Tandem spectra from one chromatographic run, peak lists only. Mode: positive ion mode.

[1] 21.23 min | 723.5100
m/e|INTENSITY (%)
479.276|10.1
521.254|10.0
535.211|11.5
593.436|31.2
609.387|14.1
662.654|15.5
663.563|88.9
664.518|100.0
665.359|22.1
704.830|27.0
705.532|80.7
706.575|43.7
713.938|11.0
714.940|14.5

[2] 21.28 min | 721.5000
m/e|INTENSITY (%)
255.321|19.4
284.251|18.5
403.362|18.9
433.355|20.5
447.344|18.5
465.443|20.3
591.432|64.5
633.440|27.1
661.402|70.5
663.459|40.3
685.560|21.5
689.374|19.5
703.552|100.0
704.632|35.8

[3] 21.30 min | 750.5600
m/e|INTENSITY (%)
562.530|11.9
620.390|22.0
663.642|29.0
665.325|12.0
676.710|10.5
687.491|11.4
689.969|24.2
690.680|32.1
691.907|16.3
706.259|18.8
714.165|13.8
715.491|17.4
732.613|100.0
733.706|17.5

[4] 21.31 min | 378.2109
m/e|INTENSITY (%)
99.067|49.2
113.060|25.8
115.051|36.0
123.143|18.1
139.100|15.0
141.145|20.0
157.127|17.2
248.204|16.9
318.062|24.3
342.280|14.4
343.264|24.8
359.244|27.0
360.280|100.0
361.166|71.5

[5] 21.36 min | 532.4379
m/e|INTENSITY (%)
123.010|2.3
273.094|2.8
345.254|4.0
346.260|4.1
455.230|3.6
471.452|2.4
472.337|5.3
473.324|2.2
475.212|2.6
497.229|13.2
513.765|3.8
514.534|23.9
515.370|100.0
524.085|2.9

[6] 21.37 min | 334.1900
m/e|INTENSITY (%)
97.062|22.2
99.089|14.9
100.983|20.5
113.096|21.2
149.168|21.2
157.145|16.9
169.153|18.1
171.216|33.0
215.168|30.5
274.230|13.6
276.285|15.3
299.271|19.6
316.171|93.0
317.167|100.0

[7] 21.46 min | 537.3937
m/e|INTENSITY (%)
95.085|0.9
109.101|0.8
123.117|0.6
254.248|1.2
271.272|0.7
281.294|11.6
282.279|39.9
299.305|19.2
310.311|1.3
369.206|0.6
399.308|0.5
419.851|1.2
478.867|1.4
537.394|100.0

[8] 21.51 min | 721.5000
m/e|INTENSITY (%)
283.274|4.8
465.126|4.8
489.311|3.5
533.413|4.2
591.407|6.4
633.494|3.8
647.459|3.5
661.357|20.7
663.460|6.6
685.486|4.2
694.653|6.9
703.445|23.8
704.541|7.0
721.490|100.0

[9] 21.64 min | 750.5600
m/e|INTENSITY (%)
283.310|21.1
493.324|21.7
591.558|22.3
620.338|21.4
663.520|24.8
665.299|20.7
689.639|26.8
690.567|54.0
692.659|32.8
714.467|33.1
715.511|20.1
731.621|25.8
732.654|100.0
733.611|57.9

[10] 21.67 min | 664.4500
m/e|INTENSITY (%)
439.203|2.2
440.206|3.3
495.266|23.0
496.269|58.6
551.328|23.4
552.331|100.0
607.390|5.7
608.394|59.6
647.544|1.5
664.457|11.3

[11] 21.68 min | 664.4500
m/e|INTENSITY (%)
551.417|3.6
552.403|12.6
607.725|23.2
608.495|100.0
609.142|3.1
646.680|1.2
647.582|1.2

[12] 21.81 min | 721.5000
m/e|INTENSITY (%)
101.059|59.9
109.100|47.9
133.086|72.3
182.068|44.7
233.012|50.5
244.030|52.7
253.105|52.4
283.262|100.0
366.058|53.9
388.820|45.5
409.118|47.2
661.510|83.8
694.599|93.7

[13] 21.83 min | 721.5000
m/e|INTENSITY (%)
283.323|15.0
479.295|14.7
491.342|12.2
533.415|17.1
591.385|38.9
633.607|15.9
647.482|13.0
661.520|82.5
663.556|33.1
677.499|15.0
685.371|17.8
694.712|27.8
703.450|100.0
704.662|31.7

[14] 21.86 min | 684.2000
m/e|INTENSITY (%)
149.045|25.7
221.084|53.1
223.063|7.8
225.043|29.8
239.095|16.6
281.051|17.9
285.009|12.2
299.061|15.9
341.017|96.7
355.069|100.0
359.028|89.7
400.984|16.0
429.088|92.5
475.003|8.7

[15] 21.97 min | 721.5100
m/e|INTENSITY (%)
181.084|36.5
184.072|35.9
184.786|38.3
195.095|43.8
217.072|38.7
255.233|39.1
283.262|100.0
325.862|43.5
379.166|38.9
437.420|36.1
465.249|39.6
625.324|37.0
661.493|43.7
704.661|35.1

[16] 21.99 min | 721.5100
m/e|INTENSITY (%)
283.323|16.0
533.105|15.3
547.399|16.8
591.404|47.6
633.460|18.1
647.457|29.3
661.475|100.0
663.690|26.5
675.545|15.9
685.676|17.0
694.737|26.9
702.839|25.8
703.640|92.3
704.677|26.2

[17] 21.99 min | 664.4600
m/e|INTENSITY (%)
439.203|2.1
440.206|3.2
495.265|23.1
496.269|59.4
551.328|25.2
552.331|100.0
607.391|6.2
608.394|62.0
647.545|2.5
664.457|12.4

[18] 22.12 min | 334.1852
m/e|INTENSITY (%)
97.085|29.3
99.092|15.4
101.114|25.6
115.154|25.6
149.136|27.5
157.057|21.3
167.120|29.0
171.164|21.8
215.251|27.8
274.126|22.9
298.221|21.5
299.191|20.1
316.255|100.0
317.162|99.8

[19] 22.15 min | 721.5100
m/e|INTENSITY (%)
419.310|16.4
465.432|23.7
479.352|14.4
493.438|17.0
591.305|29.8
633.454|16.3
647.517|13.0
661.470|85.1
663.554|25.9
685.530|26.0
694.672|36.0
702.693|18.7
703.599|100.0
704.569|23.0

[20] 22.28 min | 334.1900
m/e|INTENSITY (%)
97.062|30.1
99.108|14.7
101.131|20.0
113.089|15.1
115.087|29.6
148.997|16.1
157.067|13.6
169.131|18.5
171.112|21.2
215.177|20.3
257.118|13.2
299.165|11.4
316.245|49.8
317.194|100.0

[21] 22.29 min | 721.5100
m/e|INTENSITY (%)
95.085|44.0
109.100|63.1
133.086|36.3
171.101|100.0
189.000|37.7
239.234|66.5
283.263|83.2
284.267|42.8
465.357|75.9
483.366|43.3
502.651|42.2
611.735|36.1
661.501|54.7
694.626|43.2

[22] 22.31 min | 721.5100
m/e|INTENSITY (%)
283.329|12.3
465.247|27.4
477.297|13.4
483.450|15.6
551.511|13.3
591.351|26.4
633.330|20.1
647.294|15.7
661.464|63.5
663.491|21.3
694.615|25.6
702.558|14.6
703.518|100.0
704.610|23.6

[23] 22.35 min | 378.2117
m/e|INTENSITY (%)
97.102|28.1
99.072|31.6
101.066|23.0
111.125|12.9
141.165|23.6
155.144|16.3
157.069|22.5
248.254|20.9
318.216|44.8
342.289|12.9
343.238|21.6
359.347|26.6
360.273|94.1
361.209|100.0

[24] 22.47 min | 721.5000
m/e|INTENSITY (%)
465.459|35.4
491.298|13.8
493.362|15.4
591.432|38.6
607.465|14.1
633.473|21.2
661.416|100.0
663.361|24.4
675.576|14.5
677.557|19.3
685.399|29.2
694.740|27.9
703.558|99.7
704.501|34.5

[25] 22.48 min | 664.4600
m/e|INTENSITY (%)
551.486|3.4
552.420|12.2
607.715|20.8
608.482|100.0
609.098|2.7
629.703|1.6
646.603|2.2
647.568|2.1

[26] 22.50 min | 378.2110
m/e|INTENSITY (%)
97.113|26.3
99.032|42.2
111.121|15.4
113.049|27.7
115.051|25.6
157.128|30.0
248.187|31.6
318.181|33.5
319.258|22.5
342.174|15.0
343.171|23.0
359.346|19.3
360.284|100.0
361.216|93.4

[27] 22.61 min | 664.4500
m/e|INTENSITY (%)
395.263|1.5
439.204|1.6
440.207|2.7
495.265|23.4
496.269|56.4
551.328|22.8
552.331|100.0
607.391|6.5
608.394|61.8
629.532|1.5
647.545|3.8
664.458|12.6

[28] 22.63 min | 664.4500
m/e|INTENSITY (%)
551.372|3.3
552.388|12.4
607.739|25.2
608.469|100.0
609.115|2.7
629.598|1.9
646.529|2.4
647.574|2.5

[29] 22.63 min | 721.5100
m/e|INTENSITY (%)
95.085|75.2
123.041|62.1
123.117|45.5
171.100|47.9
181.084|55.5
195.100|47.3
239.236|58.2
283.261|100.0
284.269|52.5
384.120|42.0
405.192|43.7
483.370|65.3
508.123|41.1
595.956|40.9

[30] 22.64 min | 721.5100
m/e|INTENSITY (%)
465.336|28.8
533.296|18.4
591.354|38.4
633.396|20.1
647.397|21.0
661.494|100.0
663.110|29.8
675.474|27.0
677.493|17.3
685.386|25.0
694.709|31.8
702.734|28.5
703.641|98.6
704.638|24.7

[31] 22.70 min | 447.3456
m/e|INTENSITY (%)
85.100|35.5
99.069|24.6
100.129|8.8
141.090|90.0
142.111|46.9
289.057|68.7
290.110|100.0
307.175|19.5
308.203|27.9
318.220|8.6
413.267|8.7
430.312|17.7
431.168|25.8
447.342|72.8

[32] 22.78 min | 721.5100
m/e|INTENSITY (%)
283.230|24.8
465.372|37.6
493.407|17.7
591.377|63.2
607.442|20.7
633.511|31.8
647.515|28.7
661.555|96.8
663.532|36.7
677.586|19.4
694.794|32.7
702.830|28.2
703.571|100.0
704.560|57.0

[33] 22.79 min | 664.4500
m/e|INTENSITY (%)
395.263|1.8
439.203|2.0
440.206|3.1
495.265|22.8
496.268|59.0
551.328|23.7
552.331|100.0
607.390|6.5
608.393|61.6
629.532|1.4
647.545|4.4
664.456|12.0

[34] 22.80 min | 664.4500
m/e|INTENSITY (%)
551.335|3.2
552.316|11.3
607.637|20.4
608.429|100.0
609.078|1.9
629.549|2.1
646.640|2.4
647.501|2.3

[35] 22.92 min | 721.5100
m/e|INTENSITY (%)
95.085|67.1
97.065|83.6
123.041|93.7
123.117|61.9
127.087|64.7
167.117|81.0
171.102|92.9
176.078|51.2
283.261|100.0
383.201|50.1
418.891|60.4
465.358|52.6
483.382|59.4
621.352|51.7

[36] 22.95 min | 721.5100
m/e|INTENSITY (%)
465.364|19.5
477.278|16.5
495.510|24.1
591.329|49.6
605.417|16.5
633.383|23.3
647.443|23.2
661.467|94.4
663.568|26.2
685.760|20.6
694.715|27.4
702.798|44.8
703.639|100.0
704.639|34.7

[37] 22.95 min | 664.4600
m/e|INTENSITY (%)
395.264|2.0
439.202|2.2
440.205|3.9
495.265|23.6
496.268|58.7
551.328|24.4
552.331|100.0
607.390|6.6
608.393|62.6
629.533|1.9
647.545|5.7
664.457|12.4

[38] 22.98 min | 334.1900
m/e|INTENSITY (%)
97.064|72.0
99.044|55.5
101.059|35.6
109.064|26.8
113.060|39.8
115.075|44.8
117.078|14.8
131.070|30.8
139.077|17.2
157.086|27.3
169.085|28.9
215.127|100.0
295.146|14.6
316.185|24.7

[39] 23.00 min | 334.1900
m/e|INTENSITY (%)
101.008|26.3
113.137|19.7
115.117|19.9
141.137|16.9
157.126|16.9
169.044|16.4
171.169|18.8
215.194|39.5
274.167|22.4
276.225|14.0
292.334|14.6
299.158|24.5
316.211|88.6
317.161|100.0

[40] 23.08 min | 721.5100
m/e|INTENSITY (%)
95.086|34.2
123.042|71.9
127.086|40.5
137.058|35.7
181.084|35.7
184.075|35.0
195.100|35.8
239.236|65.8
255.125|36.9
283.262|100.0
363.185|31.9
463.305|39.3
465.244|31.7
624.774|32.5

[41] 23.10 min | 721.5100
m/e|INTENSITY (%)
283.281|19.5
403.422|19.0
465.389|22.6
591.350|40.0
633.482|22.7
647.297|29.2
661.367|87.2
662.933|17.1
663.567|22.3
677.527|18.3
694.692|31.8
702.893|28.2
703.601|100.0
704.653|37.0

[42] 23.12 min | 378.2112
m/e|INTENSITY (%)
101.081|13.2
113.137|15.8
115.154|22.6
141.070|10.4
157.040|19.3
248.194|14.1
318.283|22.8
319.319|24.1
334.114|12.4
342.328|15.0
343.250|16.7
359.358|13.2
360.280|100.0
361.195|59.0

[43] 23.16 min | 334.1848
m/e|INTENSITY (%)
97.116|18.3
99.086|22.1
101.045|26.9
113.077|17.9
115.131|12.3
149.112|12.2
157.141|18.5
169.130|17.2
215.157|31.5
274.175|26.0
298.189|11.4
299.162|19.3
316.177|100.0
317.133|88.6

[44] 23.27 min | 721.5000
m/e|INTENSITY (%)
95.086|58.4
99.044|48.4
109.101|63.1
123.041|98.2
137.058|67.1
171.101|71.2
193.082|48.8
197.077|68.0
269.246|54.3
283.263|100.0
284.269|53.2
313.111|45.4
464.306|73.1
574.494|46.1

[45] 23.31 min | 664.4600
m/e|INTENSITY (%)
395.263|2.8
439.202|2.3
440.206|3.9
495.265|27.0
496.268|66.1
551.328|24.5
552.331|100.0
607.390|5.2
608.393|53.6
629.531|2.1
647.545|6.8
664.458|10.3

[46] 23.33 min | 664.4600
m/e|INTENSITY (%)
551.343|3.2
552.406|12.0
606.939|1.0
607.658|16.8
608.465|100.0
609.083|2.5
629.628|3.1
646.577|4.3
647.559|3.9

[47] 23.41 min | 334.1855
m/e|INTENSITY (%)
97.109|13.8
101.126|28.0
111.118|16.0
157.092|13.0
167.123|9.0
169.138|11.1
171.136|18.9
215.214|39.1
258.898|9.5
274.191|11.9
290.062|10.4
299.222|30.6
316.241|100.0
317.204|84.6

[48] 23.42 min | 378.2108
m/e|INTENSITY (%)
95.085|54.6
97.064|73.6
99.044|100.0
113.059|51.2
115.075|59.3
123.117|37.3
131.070|37.0
141.091|75.5
142.099|55.2
190.038|40.0
252.990|30.7
253.922|31.9
276.006|30.4
360.256|47.0

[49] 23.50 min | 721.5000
m/e|INTENSITY (%)
465.429|2.8
493.420|3.3
591.244|7.7
605.348|2.8
633.546|3.2
647.326|4.6
660.867|4.7
661.607|12.6
663.454|7.1
685.550|4.2
702.829|7.0
703.607|18.4
704.528|3.6
721.510|100.0

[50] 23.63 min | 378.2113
m/e|INTENSITY (%)
99.100|37.6
101.112|18.2
111.033|18.7
113.088|19.9
115.086|28.9
123.142|27.9
157.103|19.2
248.208|19.3
318.223|39.5
319.260|17.8
320.239|14.2
343.252|20.8
360.297|100.0
361.272|56.6

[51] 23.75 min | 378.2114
m/e|INTENSITY (%)
97.065|61.1
99.044|100.0
101.059|76.9
111.080|61.4
113.060|64.2
115.075|67.5
116.090|31.1
123.080|75.3
141.091|78.9
206.862|32.1
276.005|40.2
294.886|36.1
360.111|52.6
360.254|60.6

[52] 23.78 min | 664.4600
m/e|INTENSITY (%)
263.236|1.2
280.263|5.2
395.263|3.3
439.202|3.0
440.206|4.2
495.265|26.9
496.268|65.7
551.328|23.5
552.331|100.0
607.390|4.9
608.393|51.9
629.536|2.8
647.545|8.2
664.457|10.1

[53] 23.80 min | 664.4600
m/e|INTENSITY (%)
551.391|3.4
552.382|11.0
607.613|18.2
608.453|100.0
629.611|3.4
646.633|8.6
647.568|4.5

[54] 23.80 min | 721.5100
m/e|INTENSITY (%)
95.086|52.0
123.042|100.0
123.079|45.3
123.118|33.4
139.863|36.5
195.098|42.5
283.263|76.2
284.266|46.3
295.152|34.8
297.307|36.0
351.180|36.8
377.228|31.4
633.337|30.5
649.643|30.9

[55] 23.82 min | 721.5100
m/e|INTENSITY (%)
465.413|15.7
575.446|17.3
591.391|48.4
633.536|26.6
647.589|30.2
660.821|17.1
661.528|73.8
663.439|46.7
677.220|19.7
685.449|30.2
694.725|19.7
702.906|36.7
703.633|100.0
704.681|49.8

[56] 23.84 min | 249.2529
m/e|INTENSITY (%)
118.133|28.3
121.160|1.1
132.132|100.0
187.181|1.5
189.188|2.8
191.180|1.8
203.219|4.2
205.073|1.2
207.175|2.2
213.082|1.2
221.197|1.2
231.150|13.4
232.206|1.1

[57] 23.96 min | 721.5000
m/e|INTENSITY (%)
95.085|6.6
97.101|6.8
109.101|8.4
113.058|7.4
123.041|13.9
137.056|7.2
181.084|8.6
197.078|8.0
283.260|9.4
293.134|6.0
410.324|6.8
483.371|6.0
661.417|9.0
721.498|100.0

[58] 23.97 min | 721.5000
m/e|INTENSITY (%)
465.459|17.8
533.372|15.1
549.463|17.3
591.346|38.6
633.603|13.4
647.425|12.9
661.412|87.6
663.497|29.5
677.442|14.4
685.547|14.9
694.733|15.2
702.812|35.7
703.700|100.0
704.614|24.9

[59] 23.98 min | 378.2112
m/e|INTENSITY (%)
94.128|32.8
97.064|84.4
99.043|100.0
115.074|48.5
123.080|76.9
142.098|44.9
263.021|33.3
267.908|35.6
318.210|37.5
318.914|33.1
359.255|36.2
360.162|36.8
360.223|43.9
360.254|44.3

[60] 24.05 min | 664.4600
m/e|INTENSITY (%)
280.263|4.2
309.278|6.9
311.294|7.8
395.263|4.3
440.205|3.6
495.265|26.1
496.268|66.1
551.328|25.0
552.331|100.0
607.391|5.6
608.393|55.4
629.534|3.1
647.545|10.5
664.459|10.2

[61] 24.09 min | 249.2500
m/e|INTENSITY (%)
118.160|31.2
132.138|100.0
179.225|1.1
189.182|2.9
191.194|2.9
193.206|1.3
203.054|3.0
205.081|1.1
207.193|2.7
213.182|1.5
221.221|1.0
231.156|16.5
232.151|1.5

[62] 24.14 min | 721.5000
m/e|INTENSITY (%)
283.314|18.6
461.331|14.5
533.275|17.1
589.461|17.7
591.348|49.1
633.379|26.8
647.518|33.5
661.315|93.0
663.472|28.0
675.467|19.6
685.558|21.6
703.019|72.8
703.753|100.0
704.719|22.4

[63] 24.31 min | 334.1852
m/e|INTENSITY (%)
97.121|11.4
99.078|7.2
101.125|6.6
111.077|6.7
123.097|6.3
157.152|6.9
215.145|13.0
257.226|6.7
274.289|8.3
299.232|9.5
306.254|7.1
316.246|44.4
317.210|31.9
334.189|100.0

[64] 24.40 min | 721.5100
m/e|INTENSITY (%)
454.510|11.3
465.430|10.9
477.393|11.3
535.161|13.5
591.578|15.4
633.467|16.4
647.479|11.2
661.436|60.5
663.592|16.8
677.570|12.0
685.551|21.4
702.893|59.1
703.721|100.0
704.601|26.2

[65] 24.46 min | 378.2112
m/e|INTENSITY (%)
97.065|69.4
98.030|26.8
99.043|100.0
115.076|53.3
123.081|36.4
141.091|62.1
151.073|28.4
162.115|28.4
187.965|23.9
189.036|26.4
199.855|24.8
318.202|31.0
351.755|31.4
360.263|61.6

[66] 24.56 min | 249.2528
m/e|INTENSITY (%)
118.108|27.1
123.089|1.5
132.130|100.0
161.131|1.3
175.165|1.1
187.127|1.5
189.118|1.8
191.185|1.1
203.138|2.4
207.159|2.0
213.187|1.3
221.220|2.0
231.129|15.4
232.175|1.1

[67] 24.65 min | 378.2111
m/e|INTENSITY (%)
99.062|19.7
101.059|15.8
111.146|16.8
113.126|13.9
115.146|13.2
157.005|13.1
248.187|13.8
318.207|22.7
319.245|23.6
334.386|14.5
342.104|17.7
343.111|31.6
360.361|100.0
361.196|69.1

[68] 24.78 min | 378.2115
m/e|INTENSITY (%)
97.064|98.6
99.044|100.0
101.059|47.4
107.085|35.9
109.102|44.4
113.059|38.7
115.075|66.5
123.080|89.1
196.120|34.2
219.185|34.3
318.208|62.0
337.141|41.9
360.099|36.5
360.288|73.9

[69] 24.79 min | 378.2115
m/e|INTENSITY (%)
97.099|14.4
98.922|18.8
113.132|19.9
115.134|26.6
157.087|15.4
248.232|25.6
318.156|43.8
319.215|22.8
320.188|14.1
332.250|15.6
334.215|14.2
343.279|17.9
360.264|100.0
361.175|79.1

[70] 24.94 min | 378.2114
m/e|INTENSITY (%)
97.064|89.5
99.044|100.0
101.060|56.2
115.075|44.1
123.080|42.5
131.070|35.3
141.091|50.8
176.866|32.6
238.042|33.3
255.895|30.3
296.744|32.3
318.207|35.1
360.115|41.3
360.280|59.7

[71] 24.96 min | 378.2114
m/e|INTENSITY (%)
97.135|18.8
99.064|23.1
101.015|12.5
111.089|13.2
113.102|20.2
115.091|22.8
157.139|18.6
318.113|42.2
319.211|23.0
334.270|11.9
343.140|15.0
359.419|14.7
360.256|100.0
361.218|63.7

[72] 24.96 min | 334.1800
m/e|INTENSITY (%)
97.064|20.0
99.044|39.0
101.060|20.6
113.059|14.3
123.080|19.8
123.115|11.4
125.060|11.0
169.085|20.5
211.095|10.3
215.128|100.0
274.174|10.2
288.173|11.9
316.157|17.4
316.188|17.3

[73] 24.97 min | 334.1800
m/e|INTENSITY (%)
101.135|17.7
109.133|24.5
113.102|27.3
115.097|24.2
141.152|15.4
157.149|20.8
169.116|14.6
171.137|19.5
186.963|13.3
215.126|44.1
274.097|25.4
299.224|36.2
316.289|94.4
317.251|100.0

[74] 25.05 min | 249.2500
m/e|INTENSITY (%)
118.119|29.1
123.131|1.1
132.120|100.0
137.131|1.1
161.065|1.5
189.112|3.1
191.142|2.1
193.118|1.4
203.126|3.5
204.910|2.0
207.104|2.3
221.195|1.5
231.174|14.4
232.137|1.2

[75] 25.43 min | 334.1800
m/e|INTENSITY (%)
113.086|24.9
155.139|15.4
157.107|17.0
167.169|14.2
215.178|69.0
246.217|13.5
272.325|13.7
274.111|37.4
275.012|14.1
290.058|14.8
298.273|15.7
299.149|27.0
316.219|100.0
317.158|91.2

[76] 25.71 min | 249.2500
m/e|INTENSITY (%)
118.129|28.0
132.133|100.0
137.139|1.0
187.229|1.1
189.129|3.2
203.167|2.5
207.200|2.6
213.203|1.5
221.133|1.3
231.179|11.1
232.157|1.2

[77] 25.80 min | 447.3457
m/e|INTENSITY (%)
85.113|37.7
86.076|9.0
99.074|25.4
141.089|96.8
142.109|45.9
289.179|62.1
290.135|100.0
307.153|18.1
308.175|27.5
318.278|8.0
388.143|12.7
413.222|8.4
430.276|25.8
431.218|26.4

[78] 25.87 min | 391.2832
m/e|INTENSITY (%)
71.070|15.4
113.066|42.9
114.134|15.1
149.007|100.0
149.987|42.3
167.017|19.8
262.132|19.2
279.092|51.5
280.156|95.8
332.036|14.5
357.214|14.4
373.384|17.4
374.310|45.9
375.216|46.6

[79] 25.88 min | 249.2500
m/e|INTENSITY (%)
118.106|27.3
123.142|1.1
132.110|100.0
161.170|1.2
175.228|1.3
187.237|1.3
189.147|1.9
191.125|1.2
203.215|1.6
205.176|1.1
207.235|1.6
221.207|1.9
231.097|11.8
232.144|1.0

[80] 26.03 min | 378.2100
m/e|INTENSITY (%)
95.085|54.8
97.065|52.5
99.044|85.1
101.059|66.0
105.975|40.7
115.075|100.0
123.080|82.2
141.091|67.2
174.820|44.0
241.191|44.1
275.929|46.5
310.994|52.2
318.012|63.6
360.258|96.5

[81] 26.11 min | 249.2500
m/e|INTENSITY (%)
118.101|32.3
123.160|1.4
132.099|100.0
161.195|1.0
189.108|2.5
191.076|1.7
207.178|2.2
231.125|13.6
232.053|1.0

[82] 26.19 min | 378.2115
m/e|INTENSITY (%)
95.085|65.8
97.064|61.7
99.043|100.0
101.060|61.6
109.101|44.5
141.089|48.3
160.189|42.8
196.218|47.6
223.884|51.9
257.847|44.0
323.913|41.2
360.110|61.6
360.210|49.3
360.288|54.2

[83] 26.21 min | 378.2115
m/e|INTENSITY (%)
97.045|25.4
99.131|17.4
111.129|13.9
113.023|16.8
115.087|15.2
123.114|23.6
157.184|24.4
290.292|10.8
318.116|46.2
319.236|17.8
320.234|12.3
343.128|22.9
360.255|100.0
361.150|69.4

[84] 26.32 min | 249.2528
m/e|INTENSITY (%)
118.131|27.3
132.127|100.0
189.160|2.0
191.125|2.2
193.223|1.1
203.218|1.8
205.109|1.2
207.175|1.9
213.205|1.1
221.177|1.2
231.122|10.3
232.116|1.1

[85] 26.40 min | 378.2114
m/e|INTENSITY (%)
97.064|52.5
99.043|75.6
109.100|51.9
120.156|46.5
123.081|68.9
138.092|47.5
191.057|44.4
192.869|53.5
309.909|54.0
318.208|81.5
319.189|51.5
334.221|49.3
360.191|74.9
360.252|100.0

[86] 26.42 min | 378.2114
m/e|INTENSITY (%)
99.095|22.3
111.140|12.0
113.073|11.6
115.052|10.2
157.106|10.8
248.048|10.3
289.280|10.2
318.035|34.2
319.117|20.9
320.222|11.9
342.135|11.1
343.140|17.8
360.229|100.0
361.157|63.2

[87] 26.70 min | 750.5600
m/e|INTENSITY (%)
283.263|17.5
308.331|9.6
320.330|43.2
321.314|22.3
338.341|91.9
356.351|47.0
366.372|17.0
368.384|9.4
384.383|20.9
412.411|12.4
436.417|8.2
690.532|8.9
714.717|9.0
732.719|100.0

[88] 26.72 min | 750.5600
m/e|INTENSITY (%)
338.404|13.6
479.300|9.2
493.523|8.4
507.469|8.7
620.412|6.8
689.549|7.2
690.472|25.7
692.503|16.3
702.828|8.1
714.563|24.9
715.612|9.4
732.085|38.1
732.883|100.0
733.580|16.0

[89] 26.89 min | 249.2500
m/e|INTENSITY (%)
118.126|28.8
132.113|100.0
161.210|1.3
189.149|2.4
191.126|1.8
203.178|2.2
205.057|1.3
207.226|1.6
221.141|1.6
231.170|11.8
232.243|1.1

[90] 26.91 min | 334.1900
m/e|INTENSITY (%)
97.065|9.9
99.044|26.4
109.064|10.7
113.060|11.7
134.847|7.9
157.084|12.5
169.086|10.8
215.128|100.0
274.178|16.0
284.224|7.8
316.116|9.8
316.146|8.4
316.189|14.3
316.228|16.4

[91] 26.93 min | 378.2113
m/e|INTENSITY (%)
99.044|100.0
109.100|65.8
123.081|42.9
137.824|31.4
296.118|38.8
317.144|60.4
318.145|30.2
318.169|30.4
319.163|33.5
354.840|35.4
360.186|51.6
360.265|87.0
372.873|33.7
375.183|31.6

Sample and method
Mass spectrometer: LTQ Velos ETD
Study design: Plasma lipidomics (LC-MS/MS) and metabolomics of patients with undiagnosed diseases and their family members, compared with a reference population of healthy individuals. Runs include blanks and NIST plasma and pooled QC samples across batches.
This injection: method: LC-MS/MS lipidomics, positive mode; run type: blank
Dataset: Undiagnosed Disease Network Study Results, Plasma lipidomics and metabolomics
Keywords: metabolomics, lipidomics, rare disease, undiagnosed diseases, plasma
